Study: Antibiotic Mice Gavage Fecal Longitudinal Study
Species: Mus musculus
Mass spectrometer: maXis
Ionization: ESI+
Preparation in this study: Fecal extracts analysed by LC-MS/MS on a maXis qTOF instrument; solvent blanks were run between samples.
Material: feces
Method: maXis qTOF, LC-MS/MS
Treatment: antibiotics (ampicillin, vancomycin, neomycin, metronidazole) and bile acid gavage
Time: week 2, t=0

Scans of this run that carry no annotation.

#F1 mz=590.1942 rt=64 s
strong (>30%): 172.071 348.103
medium (5-30%): 120.067 126.078 127.040 128.048 141.024 153.047 156.065 157.101 159.027 186.062 201.053 220.060 234.111 349.106 362.102 408.205

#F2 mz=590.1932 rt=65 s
strong (>30%): 172.071 348.107
medium (5-30%): 126.081 128.046 152.057 159.028

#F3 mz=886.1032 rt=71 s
strong (>30%): 265.078
medium (5-30%): 138.058 145.034 147.077 149.035 170.095 204.084 263.144 266.078 267.093 307.077 326.173 372.090 379.042 602.093 644.006
weak (<5%): 55.003 252.132

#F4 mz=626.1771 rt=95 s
strong (>30%): 623.027
medium (5-30%): 185.950 188.073 205.096 287.942 299.126 354.940 540.989 622.031 624.039
weak (<5%): 101.995 138.051 145.071 231.104 263.057 394.978 477.001 482.820

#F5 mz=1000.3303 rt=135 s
strong (>30%): 265.091 397.133
medium (5-30%): 87.045 97.026 186.079 204.088 211.058 229.075 230.076 366.135 398.135 439.137 493.158 529.186 661.215 662.206 793.247 925.299

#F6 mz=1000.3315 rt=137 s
strong (>30%): 229.072 265.090 397.136
medium (5-30%): 168.063 204.089 211.060 217.076 230.076 247.082 266.087 274.093 361.111 367.135 379.126 398.144 529.171 530.200 661.228

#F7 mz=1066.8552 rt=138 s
strong (>30%): 211.061 265.091 397.134 529.181
medium (5-30%): 133.051 204.087 229.073 247.084 263.091 266.100 361.113 366.151 367.153 398.138 493.155 661.222 793.245 925.301

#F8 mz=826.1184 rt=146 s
strong (>30%): 188.070 622.030
medium (5-30%): 138.056 168.071 204.089 205.097 623.032
weak (<5%): 189.072

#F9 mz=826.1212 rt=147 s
strong (>30%): 188.072 622.027
medium (5-30%): 138.058 189.073 204.084 205.099 623.043

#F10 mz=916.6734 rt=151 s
strong (>30%): 204.086 274.093 292.102 366.138
medium (5-30%): 138.057 164.065 168.063 179.035 197.049 204.030 206.098 215.057 256.075 275.097 367.147 454.149 528.200 535.684

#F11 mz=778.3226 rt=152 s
strong (>30%): 163.059 204.086 704.342
medium (5-30%): 138.057 145.048 168.065 173.094 174.093 186.074 205.090 274.092 274.140 366.138 431.209 501.259 528.189 532.264 705.349

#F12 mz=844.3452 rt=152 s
strong (>30%): 163.059 204.087 366.138 704.345
medium (5-30%): 133.047 138.053 145.052 168.068 173.091 205.090 241.070 274.141 295.104 325.115 329.182 454.220 528.183 705.355

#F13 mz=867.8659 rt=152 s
strong (>30%): 145.048 163.061 173.095 204.087
medium (5-30%): 126.056 186.076 188.068 205.090 325.119 347.099 366.141 454.211 528.190 532.268 704.356 705.346 726.305 726.339

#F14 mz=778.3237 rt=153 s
strong (>30%): 173.091 204.086
medium (5-30%): 126.057 138.056 145.050 163.060 168.066 186.076 205.091 274.139 366.138 501.272 528.192 532.260 704.346 705.348
weak (<5%): 325.110 431.212

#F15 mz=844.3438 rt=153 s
strong (>30%): 163.061 204.086 704.346
medium (5-30%): 126.054 138.057 145.052 168.066 173.093 205.091 274.138 295.105 325.109 366.142 454.222 501.267 528.187 532.258 705.356

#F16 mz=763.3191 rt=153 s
strong (>30%): 173.094 204.087 704.345
medium (5-30%): 126.054 138.056 145.049 163.062 168.065 174.095 205.090 274.140 295.103 329.180 366.139 431.215 501.263 532.256 705.346

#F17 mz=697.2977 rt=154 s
strong (>30%): 204.087 324.136 368.128
medium (5-30%): 138.053 145.047 163.059 173.095 186.076 191.089 209.093 274.138 307.116 325.132 326.135 366.139 369.132 370.121 532.286

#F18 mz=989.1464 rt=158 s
strong (>30%): 324.139 368.126
medium (5-30%): 174.058 209.096 279.114 307.112 308.113 325.142 326.132 369.134
weak (<5%): 151.087 175.085 366.134

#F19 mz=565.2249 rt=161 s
strong (>30%): 134.096
medium (5-30%): 135.101 195.113 197.131 223.105 367.152 385.159
weak (<5%): 85.030 109.027 315.114 349.144 350.148

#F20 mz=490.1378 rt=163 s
strong (>30%): 161.060 193.086
medium (5-30%): 97.028 105.067 127.091 133.063 142.124 147.111 162.059 183.074 194.089 195.079 199.056 209.093 268.076 298.153 313.185 328.151

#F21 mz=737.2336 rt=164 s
strong (>30%): 307.111 324.139
medium (5-30%): 106.064 138.053 160.046 174.060 175.087 189.067 191.085 208.058 209.094 261.102 262.095 279.113 308.116 325.139 326.132 368.129

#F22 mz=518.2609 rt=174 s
strong (>30%): 181.097 209.092 213.124 310.177
medium (5-30%): 116.070 174.059 184.072 193.061 195.116 196.133 212.001 214.126 228.060 241.018 250.082 306.155 311.174 334.092

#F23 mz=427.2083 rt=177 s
strong (>30%): 177.055
medium (5-30%): 145.029 178.057 343.169
weak (<5%): 117.033 150.090 248.130

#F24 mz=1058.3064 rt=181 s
strong (>30%): 144.101
medium (5-30%): 100.077 118.089 127.075 204.084 366.136 441.141
weak (<5%): 352.099 408.176 966.276 966.626 967.266

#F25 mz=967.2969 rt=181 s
strong (>30%): 144.101
medium (5-30%): 118.087 127.073 137.063 145.056 145.107 168.064 177.056 191.055 204.091 221.114 259.077 265.089 306.157 309.098 366.137 384.125 725.711

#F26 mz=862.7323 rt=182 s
strong (>30%): 100.077 144.102
medium (5-30%): 118.088 119.089 145.105 204.082 245.186
weak (<5%): 83.044 724.737

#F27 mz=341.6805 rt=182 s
strong (>30%): 110.070 324.130
medium (5-30%): 121.022 126.056 128.067 141.100 145.032 147.045 175.116 177.057 221.102 249.106 252.113 263.072 267.109 270.119 288.110 306.123

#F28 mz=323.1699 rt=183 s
strong (>30%): 145.027 177.055
medium (5-30%): 84.078 110.069 112.085 113.069 136.074 146.029 146.057 156.079 174.055 178.058 189.071 193.049 234.062 253.132 278.226 280.203

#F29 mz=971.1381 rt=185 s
strong (>30%): 350.116 622.029
medium (5-30%): 106.066 160.043 174.055 192.048 351.118 352.116 623.033
weak (<5%): 191.081

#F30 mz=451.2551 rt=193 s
strong (>30%): 157.133 185.127 258.107 276.155 311.132
medium (5-30%): 86.097 102.051 129.102 147.114 186.131 200.100 215.143 228.103 240.101 251.103 258.146 329.148 389.236

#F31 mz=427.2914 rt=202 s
strong (>30%): 184.074 215.138
medium (5-30%): 86.096 125.001 184.032 185.080 185.164 208.134 216.138 245.137
weak (<5%): 153.100 161.105 172.094 183.147 187.059 205.020 205.137 240.096

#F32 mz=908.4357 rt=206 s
strong (>30%): 506.265
medium (5-30%): 204.088 233.131 246.144 261.137 385.177 389.184 489.230 493.278 506.199 507.263 508.264 908.442
weak (<5%): 229.119 266.106 268.092 278.149 494.287

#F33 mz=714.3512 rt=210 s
strong (>30%): 493.281 494.282
medium (5-30%): 106.064 127.039 177.055 182.082 188.026 190.046 191.058 207.051 213.120 217.121 242.161 249.107 333.087 382.144 387.154 495.279

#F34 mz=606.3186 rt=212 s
strong (>30%): 215.140
medium (5-30%): 136.074 146.062 147.076 187.145 197.125 216.139 234.112 244.130 245.132 253.147 265.116 265.155 293.110 295.171 313.176 341.174 436.250

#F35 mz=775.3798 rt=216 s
strong (>30%): 160.042 186.123 214.119 327.204 350.116
medium (5-30%): 161.047 205.104 215.119 299.203 305.184 351.122 420.204 421.215 456.246 457.247 627.302 666.344 775.377

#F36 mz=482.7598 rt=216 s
strong (>30%): 177.055 187.145 209.082 215.139 308.195
medium (5-30%): 149.060 163.039 175.121 178.056 181.086 210.084 213.086 220.097 221.099 226.120 291.169 322.213 425.218

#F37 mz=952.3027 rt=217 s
strong (>30%): 160.043 177.055 339.107 350.117
medium (5-30%): 161.045 186.126 191.077 214.119 327.207 340.114 351.118 352.107 456.244 775.366
weak (<5%): 334.094

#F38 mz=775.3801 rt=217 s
strong (>30%): 160.043 186.125 214.120 327.204 350.118
medium (5-30%): 161.045 162.042 207.062 215.134 351.128 406.192 420.213 456.249 457.260 519.281 771.384 772.371 773.372

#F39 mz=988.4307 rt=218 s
strong (>30%): 585.292 621.315 639.323
medium (5-30%): 160.044 263.138 323.160 350.121 377.189 470.225 477.269 488.241 506.247 555.278 556.285 586.297 622.314 640.331 641.331

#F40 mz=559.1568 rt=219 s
strong (>30%): 162.056
medium (5-30%): 146.062 163.058 190.050 208.057
weak (<5%): 177.054

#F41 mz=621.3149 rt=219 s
strong (>30%): 477.992 540.008 558.017
medium (5-30%): 177.054 187.147 220.119 263.140 265.150 295.163 313.175 331.953 351.959 393.973 413.981 415.978 455.986 475.999 541.008

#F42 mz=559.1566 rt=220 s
strong (>30%): 162.055 190.048
medium (5-30%): 116.071 146.061 163.057 173.128 174.072 177.058 185.165 199.177 214.156 221.128 229.158 251.141 269.155 270.104 279.134 395.307

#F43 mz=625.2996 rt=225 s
strong (>30%): 622.030 623.033
medium (5-30%): 120.081 177.055 187.108 217.095 222.098 274.122 292.127 393.976 413.976 475.998 477.989 540.003 541.010 558.024
weak (<5%): 235.109 411.201

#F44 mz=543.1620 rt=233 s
strong (>30%): 146.060
medium (5-30%): 120.080 130.055 145.026 160.099 162.056 174.055 175.127 177.052 183.152 185.164 187.107 190.049 192.066 193.074 211.147 219.138 318.099

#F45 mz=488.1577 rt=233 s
strong (>30%): 146.060 177.055
medium (5-30%): 119.049 120.080 145.028 147.044 147.063 157.096 166.047 174.056 178.054 192.068 197.082 198.086 211.143 217.133 245.130 265.133

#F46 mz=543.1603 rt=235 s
strong (>30%): 146.060
medium (5-30%): 109.030 147.047 147.064 162.054 174.053 185.165 187.108 190.049 192.070
weak (<5%): 120.080 177.050 213.159 246.074

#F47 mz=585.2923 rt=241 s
strong (>30%): 166.050
medium (5-30%): 116.073 120.080 138.055 167.052 177.054 181.096 213.121 251.136 263.137 295.165 297.158 585.295
weak (<5%): 122.062 162.057

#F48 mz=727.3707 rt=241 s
strong (>30%): 207.064
medium (5-30%): 133.062 133.090 159.108 162.052 163.040 187.103 208.067 209.069 226.115 299.134 302.137 336.161 368.086 369.115 385.166 403.184 550.262

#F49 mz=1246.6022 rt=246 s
strong (>30%): 651.354 652.365
medium (5-30%): 204.085 205.087 207.065 427.192 463.277 480.269 498.281 554.323 597.328 598.330 633.349 635.334 652.291 653.357 657.239 673.266

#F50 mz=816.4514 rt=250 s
strong (>30%): 177.056 331.082
medium (5-30%): 178.059 189.090 190.051 207.062 208.061 229.155 291.088 293.111 332.086 333.094 392.183 425.276 489.224 507.116 508.115 588.308

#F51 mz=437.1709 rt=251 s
strong (>30%): 147.045 378.097 379.100
medium (5-30%): 137.057 148.042 162.052 204.104 213.122 306.049 316.065 336.069 349.069 362.068 366.099 380.108 420.149 421.147 437.169

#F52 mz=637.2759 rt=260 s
strong (>30%): 177.055
medium (5-30%): 145.028 151.075 178.059 263.135 319.242 462.269 463.272
weak (<5%): 126.026 229.155 480.277

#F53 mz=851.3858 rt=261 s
strong (>30%): 177.055 265.155 411.191 441.204
medium (5-30%): 147.044 178.058 235.143 236.147 266.157 291.133 412.193 442.203

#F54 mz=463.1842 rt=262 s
strong (>30%): 463.180
medium (5-30%): 120.081 145.030 155.080 157.076 159.115 163.087 172.134 177.054 183.145 189.121 208.062 221.140 252.153 287.132 290.114 300.179 311.069

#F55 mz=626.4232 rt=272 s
strong (>30%): 623.032 624.038
medium (5-30%): 157.131 177.054 184.076 198.121 209.083 213.119 215.140 216.131 227.177 298.207 311.202 400.254 462.275 541.010 608.401 626.420

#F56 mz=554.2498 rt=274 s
strong (>30%): 554.245
medium (5-30%): 120.079 126.021 147.039 148.001 160.040 177.059 181.051 183.150 188.147 233.155 234.150 249.161 267.173 369.175 485.252 536.239 537.243

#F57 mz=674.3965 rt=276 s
strong (>30%): 187.144 215.141
medium (5-30%): 147.111 153.135 165.094 177.054 184.060 185.129 188.150 207.062 263.139 286.176 350.144 429.157 437.098 506.345 657.356 672.311

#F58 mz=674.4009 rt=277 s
strong (>30%): 187.144 215.140 286.174
medium (5-30%): 86.096 127.041 177.052 177.092 207.070 216.147 229.152 263.134 286.143 287.185 333.200 371.268 443.345 506.331 671.336

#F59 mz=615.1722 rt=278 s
strong (>30%): 329.070 331.080
medium (5-30%): 145.031 147.046 167.076 177.053 215.069 225.135 241.055 299.055 312.195 330.067 332.082 335.083 343.070 439.294 470.248 471.300

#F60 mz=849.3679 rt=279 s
strong (>30%): 147.045 177.054 323.091 439.186 585.222 615.234
medium (5-30%): 145.029 178.058 248.127 308.225 326.230 411.193 413.274 414.270 440.187 586.227 613.213 616.240

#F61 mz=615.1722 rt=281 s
strong (>30%): 331.082
medium (5-30%): 177.055 274.104 299.056 329.065 332.085 468.246
weak (<5%): 130.068 192.068 201.055 301.071 615.177

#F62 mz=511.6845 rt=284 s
strong (>30%): 106.066 160.045 191.086 333.092
medium (5-30%): 114.036 177.055 184.075 201.064 217.062 259.071 296.139 315.202 323.152 324.146 331.076 334.112 381.156 397.308

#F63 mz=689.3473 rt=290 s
strong (>30%): 146.060 174.056 192.067
medium (5-30%): 86.096 126.021 137.053 175.110 177.055 183.147 184.064 193.074 319.235 337.250 355.263 400.240 462.269 463.270 480.284

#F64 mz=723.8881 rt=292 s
strong (>30%): 217.118 341.226
medium (5-30%): 135.079 187.107 188.040 199.111 201.125 207.068 218.122 221.154 228.133 293.115 297.093 313.227 447.305 601.377 706.332 707.407

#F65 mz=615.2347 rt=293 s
strong (>30%): 177.056
medium (5-30%): 145.030 165.091 178.054 189.099 201.051 204.105 217.083 239.089 245.077 246.110 323.231 359.189 387.189 439.151 439.191 440.186 468.243

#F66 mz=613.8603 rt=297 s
strong (>30%): 177.055 316.115
medium (5-30%): 165.090 178.059 181.067 185.132 189.093 217.081 245.052 245.077 299.139 317.119 429.192 439.188 440.181 458.300 528.278 571.395

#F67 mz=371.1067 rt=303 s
strong (>30%): 228.049
medium (5-30%): 114.039 182.063 194.057 201.050 229.054 230.061
weak (<5%): 85.025 154.070 159.030 161.098 180.084 201.035 210.091 218.058 318.271

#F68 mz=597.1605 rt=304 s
strong (>30%): 315.085 462.093 463.096
medium (5-30%): 110.070 137.059 153.016 181.048 241.047 301.068 313.069 329.061 330.070 417.089 449.120 464.101 597.152
weak (<5%): 138.063 147.043

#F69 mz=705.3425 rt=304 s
strong (>30%): 160.043 208.060 215.137 462.267 463.276
medium (5-30%): 173.131 190.050 201.123 231.111 320.244 324.146 331.076 333.090 333.116 337.253 480.280 530.254 669.318

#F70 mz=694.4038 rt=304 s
strong (>30%): 215.139 302.170
medium (5-30%): 147.042 181.128 185.089 192.067 214.126 216.137 217.145 229.122 229.154 248.140 264.050 372.200 458.189 463.275 542.302 585.361

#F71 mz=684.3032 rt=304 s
strong (>30%): 151.075 358.204 508.271
medium (5-30%): 110.074 126.020 152.081 177.059 184.070 191.108 205.124 207.063 217.085 222.080 234.078 247.093 290.155 370.203 509.273

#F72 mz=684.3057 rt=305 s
strong (>30%): 151.075 191.103
medium (5-30%): 126.020 152.078 175.078 177.095 189.128 205.127 213.128 222.079 234.080 290.142 291.083 327.110 358.205 359.209 508.274 509.282

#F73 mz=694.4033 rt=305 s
strong (>30%): 215.138 302.171
medium (5-30%): 133.064 147.039 177.056 185.092 187.113 215.105 216.144 251.108 300.193 303.176 325.076 383.326 462.257 463.280 480.287 622.032

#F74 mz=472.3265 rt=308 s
strong (>30%): 472.328
medium (5-30%): 79.056 93.072 114.035 130.049 139.111 147.118 160.041 165.096 175.126 229.193 239.182 245.151 265.213 275.196 293.210
weak (<5%): 177.055 247.205
